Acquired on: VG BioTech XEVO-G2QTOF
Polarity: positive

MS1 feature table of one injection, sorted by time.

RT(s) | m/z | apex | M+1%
591 | 204.139 | 2.8e2 | -
591 | 186.956 | 5.3e2 | -
591 | 223.989 | 4.4e2 | -
591 | 182.987 | 4.8e2 | -
592 | 131.535 | 3.0e2 | -
592 | 195.994 | 2.8e2 | -
592 | 154.966 | 2.7e2 | -
593 | 171.151 | 3.0e2 | -
594 | 141.983 | 3.2e2 | -
594 | 179.058 | 2.9e2 | -
594 | 140.994 | 2.8e2 | -
594 | 186.958 | 4.7e2 | -
595 | 110.521 | 2.7e2 | -
595 | 182.962 | 3.7e2 | -
595 | 223.986 | 3.0e2 | -
595 | 141.962 | 2.9e2 | -
596 | 143.959 | 3.2e2 | -
596 | 223.985 | 3.6e2 | -
596 | 186.982 | 4.9e2 | -
596 | 223.990 | 4.5e2 | -
596 | 182.961 | 3.2e2 | -
596 | 186.956 | 6.2e2 | -
596 | 158.003 | 2.6e2 | -
597 | 140.998 | 2.9e2 | -
597 | 140.995 | 3.0e2 | -
597 | 143.962 | 2.7e2 | -
597 | 182.964 | 5.3e2 | -
597 | 131.535 | 3.5e2 | -
597 | 141.984 | 3.0e2 | -
597 | 237.165 | 3.8e2 | 22
598 | 141.959 | 3.7e2 | -
598 | 186.987 | 3.5e2 | -
598 | 223.986 | 3.1e2 | -
599 | 223.992 | 4.0e2 | -
599 | 182.985 | 4.1e2 | -
599 | 100.510 | 3.2e2 | -
599 | 131.533 | 2.9e2 | -
599 | 171.151 | 2.8e2 | -
600 | 158.002 | 2.9e2 | -
600 | 141.983 | 3.1e2 | -
600 | 182.984 | 4.2e2 | -
600 | 182.963 | 3.7e2 | -
600 | 110.521 | 3.4e2 | -
600 | 182.987 | 4.0e2 | -
600 | 140.998 | 3.0e2 | -
601 | 223.987 | 4.1e2 | -
601 | 223.991 | 5.7e2 | -
601 | 186.978 | 5.0e2 | -
601 | 141.958 | 2.7e2 | -
602 | 141.986 | 2.7e2 | -
602 | 195.995 | 5.5e2 | -
602 | 182.960 | 3.7e2 | -
603 | 186.982 | 5.8e2 | -
603 | 131.536 | 2.9e2 | -
603 | 186.954 | 3.0e2 | -
604 | 154.990 | 3.2e2 | -
604 | 141.956 | 3.0e2 | -
605 | 158.005 | 2.8e2 | -
605 | 154.968 | 2.7e2 | -
605 | 140.998 | 3.6e2 | -
605 | 113.017 | 5.3e2 | -
606 | 223.986 | 4.7e2 | -
606 | 156.993 | 3.5e2 | -
606 | 110.520 | 2.9e2 | -
607 | 182.961 | 5.1e2 | -
607 | 143.959 | 2.8e2 | -
607 | 182.964 | 4.1e2 | -
607 | 154.969 | 2.9e2 | -
607 | 154.988 | 3.4e2 | -
607 | 149.989 | 2.9e2 | -
607 | 335.277 | 3.0e2 | -
607 | 141.959 | 4.8e2 | -
608 | 182.989 | 2.8e2 | 15
608 | 154.991 | 3.4e2 | -
609 | 131.533 | 4.5e2 | -
609 | 186.981 | 5.1e2 | -
609 | 182.985 | 5.5e2 | -
610 | 178.992 | 3.3e2 | -
610 | 110.519 | 2.7e2 | -
610 | 186.958 | 5.4e2 | -
610 | 156.993 | 2.7e2 | -
611 | 110.523 | 3.4e2 | -
611 | 113.964 | 3.0e2 | -
611 | 171.149 | 3.1e2 | -
611 | 154.992 | 3.1e2 | -
612 | 154.969 | 3.5e2 | -
612 | 126.971 | 3.1e2 | -
612 | 141.958 | 3.3e2 | -
612 | 141.961 | 4.0e2 | -
614 | 186.984 | 5.3e2 | -
614 | 158.003 | 2.7e2 | -
614 | 111.044 | 6.0e2 | -
614 | 297.145 | 5.3e2 | 27
614 | 265.200 | 4.8e2 | -
615 | 110.523 | 3.4e2 | -
615 | 156.991 | 3.5e2 | -
615 | 154.991 | 2.6e2 | -
615 | 101.059 | 2.8e2 | -
615 | 300.073 | 3.7e2 | -
615 | 109.522 | 2.6e2 | -
